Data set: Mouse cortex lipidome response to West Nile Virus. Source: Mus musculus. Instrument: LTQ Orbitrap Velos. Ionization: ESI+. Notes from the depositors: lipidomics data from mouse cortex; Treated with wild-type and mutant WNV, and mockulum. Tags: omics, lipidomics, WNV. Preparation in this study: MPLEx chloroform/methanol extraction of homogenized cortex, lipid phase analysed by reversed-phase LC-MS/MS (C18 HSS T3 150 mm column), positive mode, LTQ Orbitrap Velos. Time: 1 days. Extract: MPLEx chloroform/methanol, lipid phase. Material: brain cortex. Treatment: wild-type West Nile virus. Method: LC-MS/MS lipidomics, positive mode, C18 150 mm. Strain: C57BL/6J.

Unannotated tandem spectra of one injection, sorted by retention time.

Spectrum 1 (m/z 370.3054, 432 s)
233.116 3
241.931 19
254.131 3
255.002 9
282.152 3
294.284 15
307.154 26
310.133 5
311.272 3
312.210 32
313.194 5
317.330 3
324.395 6
325.249 52
328.109 6
329.102 4
332.192 5
334.227 100
335.176 8
338.209 9
352.190 49
353.277 22

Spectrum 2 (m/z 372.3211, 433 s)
129.105 7
146.994 10
211.095 4
221.175 6
241.231 7
242.155 7
245.207 3
256.959 4
259.244 26
260.216 26
295.245 4
308.182 8
309.256 39
312.096 4
314.255 5
326.070 7
327.123 100
334.268 19
336.327 4
354.277 37
355.199 15
356.137 23

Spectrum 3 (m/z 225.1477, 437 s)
81.076 33
93.032 7
99.123 7
109.083 17
123.117 13
125.139 10
135.053 12
137.084 6
144.974 5
153.055 33
165.107 12
168.999 7
179.195 9
180.193 4
183.069 4
189.165 24
193.074 6
196.127 4
197.249 6
207.161 79
208.112 100
209.164 3

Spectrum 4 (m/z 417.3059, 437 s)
123.984 10
130.123 9
131.073 11
166.041 23
172.874 12
206.073 28
221.110 16
233.083 85
249.115 100
250.118 85
280.872 12
296.291 12
302.840 10
399.183 38
399.299 11

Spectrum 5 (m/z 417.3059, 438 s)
233.087 12
247.152 4
249.193 37
250.051 38
263.298 3
300.877 5
334.052 4
343.134 4
344.319 5
354.309 13
357.164 9
359.022 9
371.309 5
372.238 32
374.166 4
379.195 3
381.168 10
382.223 4
384.666 4
385.350 7
399.199 100
400.227 30

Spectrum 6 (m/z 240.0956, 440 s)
154.061 1
181.114 2
195.158 2
208.034 3
208.961 33
221.014 17
222.014 100
222.999 5

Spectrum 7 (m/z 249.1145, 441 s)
121.164 4
149.133 5
151.075 19
161.132 15
166.050 16
172.074 4
173.178 5
176.164 13
187.122 5
189.153 19
203.139 18
205.100 12
206.065 24
207.088 29
208.222 17
213.151 15
217.092 6
220.082 65
221.171 29
230.111 4
231.162 100
232.176 18

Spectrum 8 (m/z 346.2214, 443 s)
107.887 2
112.998 62
118.127 5
176.175 2
200.100 31
208.122 3
223.183 2
228.171 3
234.082 2
244.761 2
248.906 3
260.007 2
263.147 3
264.157 4
274.158 1
283.209 7
288.078 2
301.121 100
311.164 7
318.183 2
328.242 11
329.156 6

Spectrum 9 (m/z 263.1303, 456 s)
95.020 1
109.124 2
149.094 1
163.141 1
165.010 2
167.118 1
170.069 7
179.041 2
179.959 28
181.103 1
203.083 3
203.973 5
206.019 47
207.026 3
217.107 3
227.119 4
245.102 20
246.059 100
246.838 1

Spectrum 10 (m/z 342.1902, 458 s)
106.875 12
118.094 11
163.860 12
184.888 21
190.156 14
206.073 22
207.077 36
208.071 14
258.045 58
259.048 100
260.040 90
278.961 15
281.066 14
289.852 11
317.737 11
324.109 45
342.194 29

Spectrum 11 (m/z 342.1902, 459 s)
173.023 9
182.121 6
216.121 12
220.037 10
222.075 9
252.115 8
254.985 6
256.040 7
258.051 13
259.089 14
269.070 4
279.069 13
283.312 22
292.211 5
296.294 10
297.183 79
298.346 7
305.145 4
310.192 5
323.202 8
324.172 69
325.263 100

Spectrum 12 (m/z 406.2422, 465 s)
106.860 5
128.953 10
140.100 5
164.920 6
170.095 8
199.183 6
206.073 6
207.075 9
208.069 14
265.228 8
271.191 11
322.175 27
323.169 67
388.224 26
389.216 39
403.209 5
406.243 100

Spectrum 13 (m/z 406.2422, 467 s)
171.063 2
187.121 6
201.100 2
219.203 5
265.190 2
271.173 2
276.143 37
320.948 3
325.180 2
332.269 2
343.206 100
343.830 3
348.191 2
360.254 5
361.255 79
362.063 3
370.270 4
374.248 5
387.365 2
388.292 20
389.234 9
391.425 4

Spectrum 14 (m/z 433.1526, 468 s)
159.052 2
205.056 1
208.990 6
210.935 7
215.068 5
223.051 7
226.885 1
233.083 2
244.876 9
271.340 2
279.059 19
318.962 10
320.892 100
321.790 3
322.866 57
335.183 4
377.026 55
387.283 1
388.237 1
397.156 2
415.210 18
416.220 4

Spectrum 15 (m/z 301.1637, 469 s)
122.145 5
127.052 4
141.088 5
164.964 4
187.099 9
191.088 11
197.127 3
209.174 4
211.053 11
228.988 7
243.038 12
244.974 29
255.220 46
256.191 5
257.022 7
265.235 4
269.249 5
271.074 6
273.005 4
283.184 100
284.293 13
284.976 7

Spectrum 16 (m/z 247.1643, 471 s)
108.984 10
109.949 5
115.104 3
117.045 6
121.054 6
130.100 52
133.003 8
135.147 10
149.133 15
151.197 7
153.124 7
163.180 13
177.105 26
179.122 7
197.022 7
200.097 6
202.158 7
203.101 13
204.185 7
205.202 23
229.195 100
231.891 7

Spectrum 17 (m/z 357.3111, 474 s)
115.122 4
133.038 4
168.189 4
172.159 29
185.080 4
196.127 3
206.124 3
210.161 3
212.149 14
214.199 6
227.142 3
239.148 7
245.164 28
269.101 5
274.106 6
276.248 8
285.187 3
294.213 46
312.191 100
321.267 4
339.228 36
340.222 10

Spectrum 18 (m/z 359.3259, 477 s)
185.207 3
193.044 4
210.043 46
211.140 7
212.079 2
222.240 2
247.196 2
276.203 3
278.307 4
293.185 4
294.220 12
296.282 21
299.095 2
305.105 2
311.187 7
312.328 2
313.372 3
314.204 100
316.273 2
324.210 2
341.341 20
342.258 14

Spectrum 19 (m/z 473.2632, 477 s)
128.952 13
134.061 11
191.079 12
206.070 15
221.111 26
223.100 19
233.083 50
235.080 55
249.114 18
360.149 27
361.153 58
455.251 16
459.449 15
473.266 100

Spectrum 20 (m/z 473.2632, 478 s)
208.007 4
223.105 4
225.004 7
235.015 6
265.295 5
283.085 4
325.139 4
330.239 6
355.125 4
363.212 4
387.878 8
391.361 5
410.344 6
415.084 15
417.310 8
428.423 14
429.194 5
438.265 6
441.329 8
455.289 100
456.175 18
464.890 5

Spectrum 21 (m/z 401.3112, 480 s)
103.949 29
111.044 80
128.953 86
142.037 34
144.927 47
155.921 33
201.112 68
206.074 50
233.085 76
365.320 47
383.272 100
383.332 93
384.004 48

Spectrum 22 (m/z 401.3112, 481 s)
115.099 6
147.037 6
183.133 7
193.096 6
201.048 29
231.082 7
239.097 10
249.141 7
250.105 16
253.113 13
255.131 18
271.098 6
275.279 6
329.344 5
337.918 10
341.262 13
355.365 16
356.227 18
365.359 25
369.219 13
383.204 100
384.321 37

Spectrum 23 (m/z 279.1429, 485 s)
109.091 1
135.107 2
137.062 3
138.078 1
147.014 2
149.079 2
151.085 2
165.114 2
170.077 6
179.070 2
189.139 2
196.071 19
207.181 1
207.956 27
209.043 2
223.145 3
233.225 2
236.944 2
243.179 5
244.114 3
261.123 27
262.034 100

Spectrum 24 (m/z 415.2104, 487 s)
91.037 2
109.023 1
117.078 1
119.015 100
126.996 8
132.966 6
144.971 1
151.029 1
247.056 2
259.104 2
276.984 9
279.083 4
295.049 32
297.217 1
369.313 2
370.196 1
379.289 1
396.203 1
397.220 13
398.296 1

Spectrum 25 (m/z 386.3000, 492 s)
147.028 6
148.956 8
200.241 7
221.753 7
249.919 5
254.107 10
256.026 6
270.075 6
276.209 22
292.058 9
293.231 7
304.998 9
310.374 5
323.214 100
326.219 17
327.114 8
328.196 9
341.184 77
350.112 23
350.920 6
368.292 56
370.091 6

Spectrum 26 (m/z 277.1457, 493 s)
133.076 4
135.075 5
149.128 5
151.143 6
161.101 7
165.070 21
170.145 4
175.135 6
179.093 15
181.117 3
193.197 7
194.066 24
206.063 22
207.182 7
221.139 9
231.206 5
241.237 8
242.162 10
245.193 3
249.232 4
259.152 39
260.135 100

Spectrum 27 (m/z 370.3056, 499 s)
194.018 4
202.015 3
208.134 6
220.071 4
225.104 2
234.290 3
248.249 2
285.028 3
294.303 5
299.205 2
307.265 18
309.765 5
312.260 4
317.236 3
325.160 43
325.867 3
326.955 3
328.094 4
329.206 4
334.253 100
352.253 27
353.196 16

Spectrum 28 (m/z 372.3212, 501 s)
128.999 13
129.919 5
146.986 14
194.146 4
227.979 5
241.236 9
242.154 6
259.136 20
260.223 58
286.983 11
290.133 4
295.236 8
309.296 29
311.912 4
327.133 100
328.240 7
334.267 59
336.257 10
340.195 4
354.210 45
355.280 15
356.075 34

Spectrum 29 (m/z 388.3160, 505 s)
163.034 9
223.120 1
234.155 2
235.053 2
249.205 1
257.288 1
278.214 42
279.285 2
294.304 3
296.322 47
312.218 2
325.158 11
330.237 5
331.222 8
332.131 15
342.376 4
343.222 100
351.185 2
352.274 8
356.185 1
370.300 15
371.297 6

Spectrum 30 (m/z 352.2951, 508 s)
109.101 10
111.043 7
128.954 39
151.093 9
222.154 9
238.099 18
270.243 19
282.157 16
325.113 9
334.176 100

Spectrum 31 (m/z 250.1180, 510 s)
69.081 3
79.081 2
87.005 2
100.080 3
139.142 2
164.837 3
169.996 100
177.000 3
180.216 8
190.174 2
192.017 3
194.048 5
195.914 3
204.175 4
206.092 11
208.113 13
215.157 6
218.205 2
222.115 4
232.167 34
233.252 27
245.175 4

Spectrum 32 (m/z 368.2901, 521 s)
123.935 36
128.953 100
145.140 35
164.923 42
164.928 41
188.083 39
239.278 31
251.085 39
279.796 34
327.079 49
328.351 29
332.223 44
341.856 33
363.837 31

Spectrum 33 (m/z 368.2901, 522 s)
153.117 7
210.052 16
254.222 8
265.951 19
286.004 8
291.178 9
292.251 7
294.204 17
295.210 13
305.241 29
308.007 11
309.226 32
310.132 24
312.289 8
322.176 18
323.211 72
324.068 13
326.389 9
327.093 13
332.245 18
350.154 100
351.143 42

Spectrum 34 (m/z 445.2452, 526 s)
164.927 6
222.022 5
234.999 10
237.110 5
289.167 4
290.279 7
317.317 5
322.335 5
326.162 6
343.180 7
357.290 4
360.306 10
360.963 9
363.084 6
368.366 5
400.014 18
401.165 9
409.311 13
410.253 4
413.380 12
427.288 100
428.949 84

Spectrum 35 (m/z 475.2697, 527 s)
206.037 5
233.117 5
303.178 5
317.201 4
339.322 5
372.948 5
374.442 7
388.172 8
389.989 10
394.958 5
412.373 7
415.195 13
416.967 15
419.198 5
429.340 9
430.269 27
431.076 7
443.357 7
456.320 7
457.226 100
458.189 38
475.276 42

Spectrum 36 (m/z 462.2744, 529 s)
119.050 2
279.272 1
282.138 1
295.057 1
296.105 1
376.967 2
399.234 4
404.022 1
407.183 3
416.169 13
417.179 100
418.184 2
430.321 1
444.220 5
445.103 15

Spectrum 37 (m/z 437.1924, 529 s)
90.030 1
98.984 27
128.953 3
143.043 1
166.850 1
183.924 1
207.865 1
303.121 2
380.778 1
437.193 100

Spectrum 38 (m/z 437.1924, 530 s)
211.012 7
212.948 6
231.140 10
235.060 8
322.923 83
324.211 9
324.899 100
326.976 23
335.114 7
350.896 6
351.921 7
374.360 8
377.325 9
379.170 10
387.093 7
391.352 17
392.316 71
393.098 11
401.359 6
405.289 9
419.235 76
420.334 29

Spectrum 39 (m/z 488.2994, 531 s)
193.153 7
194.902 15
226.048 11
248.970 12
294.190 12
347.217 12
352.087 7
388.110 7
400.165 10
402.921 21
407.287 14
414.496 7
415.100 7
425.083 36
427.526 9
430.003 11
443.460 45
453.181 11
456.382 7
469.551 19
470.179 100
471.245 64

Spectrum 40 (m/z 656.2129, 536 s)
233.142 15
241.124 15
316.174 16
372.391 15
388.235 13
410.270 18
527.737 15
557.435 13
568.418 15
571.110 14
579.854 24
582.646 17
593.415 24
594.036 17
596.053 23
596.904 19
598.224 40
610.533 26
611.423 100
612.146 26
637.379 19
638.383 70

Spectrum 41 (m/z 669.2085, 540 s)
258.168 10
283.159 11
295.298 33
355.107 15
375.431 11
415.310 13
451.271 11
533.295 13
548.858 18
570.664 29
584.049 41
606.328 16
610.738 32
611.911 14
613.287 100
624.857 25
626.359 10
631.223 14
637.502 18
650.640 24
651.395 43
652.390 35

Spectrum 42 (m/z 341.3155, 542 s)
179.081 5
200.972 5
204.981 7
205.951 9
208.042 13
211.062 8
233.271 6
237.237 8
239.192 5
245.274 5
255.983 12
258.167 25
265.039 6
267.226 10
269.203 7
285.213 23
295.185 18
297.130 7
305.198 12
323.189 100
324.323 17
339.348 11

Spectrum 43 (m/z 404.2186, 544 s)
93.938 8
95.085 8
120.021 9
128.953 33
166.995 8
206.074 16
221.108 11
222.194 7
229.002 8
267.715 9
321.172 100
365.319 9
370.192 13
386.145 51
387.221 55

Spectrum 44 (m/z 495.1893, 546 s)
313.130 2
329.176 1
369.169 15
385.192 2
410.244 1
439.111 100
440.195 2
463.280 1
477.316 1

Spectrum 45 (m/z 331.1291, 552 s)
101.065 3
175.011 76
181.022 9
227.077 16
231.098 41
231.921 2
245.254 1
253.063 2
255.090 3
271.305 2
275.053 100
283.246 2
285.294 1
299.300 1
313.266 7
314.000 1

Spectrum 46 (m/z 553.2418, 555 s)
211.180 2
290.199 3
349.383 3
371.161 3
468.090 2
468.919 4
477.474 7
490.319 2
491.156 4
495.208 100
496.100 5
503.364 4
508.173 3
508.896 6
509.902 4
512.839 5
517.193 2
518.425 4
534.811 6
535.414 16
536.214 5
541.450 3

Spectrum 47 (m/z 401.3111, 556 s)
195.140 11
199.161 5
207.076 5
214.173 10
217.173 6
233.128 9
236.147 26
253.943 5
300.167 10
310.007 8
313.238 5
315.657 10
316.357 7
324.965 5
340.336 8
355.266 7
356.145 17
357.080 6
359.395 6
369.356 7
383.297 100
384.275 15

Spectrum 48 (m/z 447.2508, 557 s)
123.081 3
128.954 3
149.023 3
170.117 3
206.071 2
223.098 3
233.084 2
235.079 1
239.094 2
259.012 2
314.246 1
315.230 3
316.223 2
318.242 5
332.258 6
335.044 6
391.106 100
395.291 2
412.321 5
413.303 20
429.232 4
430.331 21

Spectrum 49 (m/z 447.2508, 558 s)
99.120 3
141.057 20
223.040 3
233.089 2
239.080 3
288.290 3
289.213 27
307.257 6
308.267 2
347.389 3
349.317 6
361.951 2
362.856 2
391.114 74
395.345 3
401.279 3
412.322 8
413.381 8
415.153 5
429.253 39
430.329 100
431.189 5

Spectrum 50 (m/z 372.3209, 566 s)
128.986 12
146.954 17
147.860 11
241.129 5
242.084 5
259.120 37
260.137 41
269.272 7
273.195 5
283.221 5
286.884 7
289.844 7
294.210 5
295.323 7
309.212 32
314.066 11
327.155 100
336.364 10
337.076 5
354.124 28
355.378 26
356.054 40

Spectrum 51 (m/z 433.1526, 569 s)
216.093 7
223.089 5
224.098 6
244.954 7
246.019 3
279.031 3
280.010 23
290.167 4
321.039 24
321.968 22
322.861 15
323.926 7
324.940 5
333.314 3
336.210 4
377.033 20
378.049 69
379.311 3
388.128 19
389.182 100
398.369 8
416.166 27

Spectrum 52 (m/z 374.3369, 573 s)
128.953 26
129.969 8
136.060 8
191.063 8
196.049 8
243.279 7
255.231 23
274.728 8
275.890 7
277.883 11
291.937 7
292.208 8
374.342 100

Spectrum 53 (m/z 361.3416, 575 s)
95.873 17
97.102 23
99.033 12
128.953 24
144.928 19
147.077 15
165.933 15
203.945 14
239.287 15
245.227 63
249.745 16
263.236 79
280.263 65
281.248 39
298.272 43
299.257 27
343.243 83
359.236 100
361.345 17

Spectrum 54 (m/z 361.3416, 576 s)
152.113 4
155.091 3
156.044 3
177.082 3
183.994 4
211.208 3
216.094 3
222.265 6
225.077 8
231.224 6
235.018 4
262.087 4
278.198 3
286.936 3
291.178 4
316.304 100
329.241 10
333.095 3
336.105 4
341.170 9
343.262 44
344.249 14

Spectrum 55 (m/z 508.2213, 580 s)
128.953 53
133.145 21
177.990 22
205.002 17
234.246 20
239.847 20
289.087 16
353.113 18
377.708 20
407.099 100
440.317 18
463.153 30
503.154 20

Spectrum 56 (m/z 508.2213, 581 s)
179.128 7
195.044 14
253.118 10
335.075 6
339.280 8
367.400 6
388.295 8
422.871 11
426.387 6
445.331 36
449.110 12
450.279 10
450.929 6
463.156 100
464.165 13
465.161 12
475.940 7
478.146 8
490.296 89
491.346 22
499.328 8
500.030 10

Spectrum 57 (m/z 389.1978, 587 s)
102.955 4
103.021 3
128.953 15
149.023 8
175.014 6
177.020 5
181.806 3
206.072 6
220.087 12
233.084 14
262.225 5
276.070 6
277.073 11
331.126 7
332.134 26
333.135 97
357.167 5
371.191 13
371.303 4
372.170 5
386.973 3
389.199 100

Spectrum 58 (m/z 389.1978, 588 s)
163.129 4
164.117 5
208.217 5
221.121 3
248.276 3
265.041 4
278.252 15
279.216 58
295.222 5
297.311 5
304.193 4
326.186 5
329.139 10
331.327 3
332.141 31
333.159 100
343.278 21
344.329 79
353.095 5
357.246 7
371.265 31
372.217 11

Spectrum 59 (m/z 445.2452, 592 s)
233.996 6
260.107 4
281.033 5
287.336 5
307.283 7
313.181 5
325.281 6
350.108 4
356.269 5
360.156 45
364.119 5
367.047 5
381.211 5
383.260 9
385.154 9
387.347 15
399.389 14
400.407 29
410.365 6
413.336 11
427.260 100
429.205 93

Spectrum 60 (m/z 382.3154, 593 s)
103.051 100
151.156 2
175.150 65
209.231 3
226.109 3
233.194 2
244.293 2
284.353 3
308.297 5
311.229 2
319.248 4
322.325 9
323.112 3
324.726 4
326.091 8
336.714 8
337.339 28
346.418 2
347.229 3
350.377 8
364.284 53
365.355 7
